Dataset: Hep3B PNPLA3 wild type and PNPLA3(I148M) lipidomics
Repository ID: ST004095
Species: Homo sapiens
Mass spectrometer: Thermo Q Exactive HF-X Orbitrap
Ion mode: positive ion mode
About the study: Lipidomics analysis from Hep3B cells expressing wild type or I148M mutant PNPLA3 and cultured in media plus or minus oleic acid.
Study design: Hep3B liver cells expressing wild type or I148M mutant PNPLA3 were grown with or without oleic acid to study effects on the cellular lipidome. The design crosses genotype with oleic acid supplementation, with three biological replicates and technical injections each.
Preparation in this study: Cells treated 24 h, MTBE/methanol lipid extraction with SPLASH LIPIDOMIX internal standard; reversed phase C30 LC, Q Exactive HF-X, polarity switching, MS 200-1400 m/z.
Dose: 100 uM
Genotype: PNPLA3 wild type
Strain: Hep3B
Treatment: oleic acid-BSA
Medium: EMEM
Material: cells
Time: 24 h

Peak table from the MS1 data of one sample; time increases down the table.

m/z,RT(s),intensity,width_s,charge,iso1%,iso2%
963.8170,1166,2.6e6,5,-,-,-
912.6510,1166,2.4e6,6,-,-,-
928.9964,1166,2.4e6,6,-,-,-
621.4876,1166,2.2e6,6,1,49,-
913.6409,1166,1.6e6,4,-,-,-
921.6853,1166,1.6e6,5,-,-,-
1829.4666,1166,1.4e6,4,1,58,-
230.1881,1166,1.2e6,7,-,-,-
394.3523,1166,8.7e5,22,-,-,-
290.2685,1166,7.9e5,16,-,-,-
1442.0055,1166,7.6e5,11,-,-,-
523.4719,1167,1.8e6,8,-,-,-
1735.4746,1167,1.0e6,5,-,-,-
230.4391,1167,8.5e5,7,-,-,-
986.8851,1167,7.9e5,14,-,-,-
814.6872,1167,6.8e5,6,-,-,-
852.7094,1167,5.7e5,7,-,-,-
1850.5237,1168,1.5e6,4,-,-,-
760.6730,1168,1.2e6,12,-,-,-
985.8021,1168,9.2e5,11,-,-,-
1521.0543,1168,7.9e5,7,-,-,-
686.6567,1168,7.4e5,13,-,-,-
824.7622,1168,7.2e5,7,-,-,-
256.2630,1168,5.7e5,37,-,-,-
796.7376,1169,5.9e6,5,1,41,-
703.6253,1169,5.6e6,252,-,-,-
665.6544,1169,4.1e6,258,-,-,-
1002.8090,1169,2.9e6,6,1,60,-
958.7843,1169,2.7e6,5,-,-,-
683.6562,1169,1.7e6,112,-,-,-
730.6598,1169,1.3e6,19,-,-,-
947.9039,1169,9.5e5,7,-,-,-
234.0969,1169,7.7e5,10,-,-,-
637.6234,1169,7.3e5,8,-,-,-
801.6898,1169,7.0e5,5,-,-,-
574.4907,1169,6.8e5,6,-,-,-
960.8560,1169,6.7e5,5,-,-,-
967.7137,1170,4.2e6,5,1,70,24
369.3512,1170,3.5e6,7,1,40,-
1395.0055,1170,2.3e6,8,1,83,51
969.8351,1170,1.8e6,17,-,-,-
1549.3911,1170,1.7e6,4,-,-,-
887.7082,1170,1.1e6,5,-,-,-
1548.3882,1170,1.1e6,6,-,-,-
988.8281,1170,1.0e6,5,-,-,-
743.6764,1170,7.7e5,5,-,-,-
645.6292,1170,5.8e5,6,-,-,-
837.6929,1170,3.4e6,8,1,60,19
746.6574,1170,2.9e6,186,1,32,-
1565.4125,1170,2.7e6,5,1,100,59
913.7253,1170,1.2e6,16,-,-,-
1485.0518,1170,1.0e6,7,1,80,-
452.3941,1170,9.3e5,33,-,-,-
879.6837,1170,6.6e5,4,-,-,-
205.0745,1170,6.3e5,9,-,-,-
977.7552,1171,3.2e6,5,1,66,26
888.7626,1171,2.6e6,8,1,57,-
1403.9951,1171,2.0e6,9,1,83,-
863.7096,1171,2.0e6,8,1,63,-
951.8836,1171,1.9e6,5,1,67,-
516.5134,1171,1.8e6,5,-,-,-
993.7281,1171,1.3e6,4,1,85,-
853.6657,1171,1.0e6,14,-,-,-
984.8024,1171,9.9e5,13,-,-,-
1028.8279,1171,9.8e5,5,-,-,-
915.7826,1171,9.3e5,8,-,-,-
787.6038,1171,7.9e5,27,-,-,-
218.2112,1171,7.8e5,17,-,-,-
716.5518,1171,6.8e5,7,-,-,-
589.5182,1171,5.9e5,5,-,-,-
970.7851,1172,6.0e6,5,1,63,-
968.9129,1172,2.9e6,4,1,62,-
383.3303,1172,2.0e6,5,-,-,-
970.8397,1172,1.7e6,10,1,31,-
882.8081,1172,1.6e6,12,1,58,-
704.6295,1172,1.4e6,218,-,-,-
1001.8212,1172,1.4e6,6,-,-,-
537.5348,1172,7.8e5,7,-,-,-
1425.9744,1172,7.5e5,5,-,-,-
995.8487,1172,6.8e5,5,-,-,-
546.2848,1172,5.4e5,6,-,-,-
1430.0094,1173,4.0e6,12,1,119,52
864.7632,1173,1.4e6,6,1,67,-
563.5030,1173,8.2e5,18,-,-,-
1827.5314,1173,8.0e5,6,-,-,-
615.4859,1173,6.0e5,5,-,-,-
951.8037,1174,7.6e6,6,1,93,66
913.8038,1174,1.4e6,6,-,-,-
1686.4598,1174,9.6e5,5,-,-,-
926.7811,1175,7.5e6,5,1,56,16
1723.4734,1175,4.9e6,4,1,122,-
1456.0226,1175,3.0e6,7,1,111,52
625.5185,1175,2.6e6,7,-,-,-
863.2902,1175,2.4e6,4,-,-,-
1451.9893,1175,1.3e6,11,-,-,-
1250.1346,1175,1.3e6,4,1,69,-
864.2809,1175,1.3e6,4,-,-,-
879.3291,1175,1.2e6,4,-,-,-
919.8139,1175,1.2e6,5,-,-,-
204.0976,1175,7.1e5,22,-,-,-
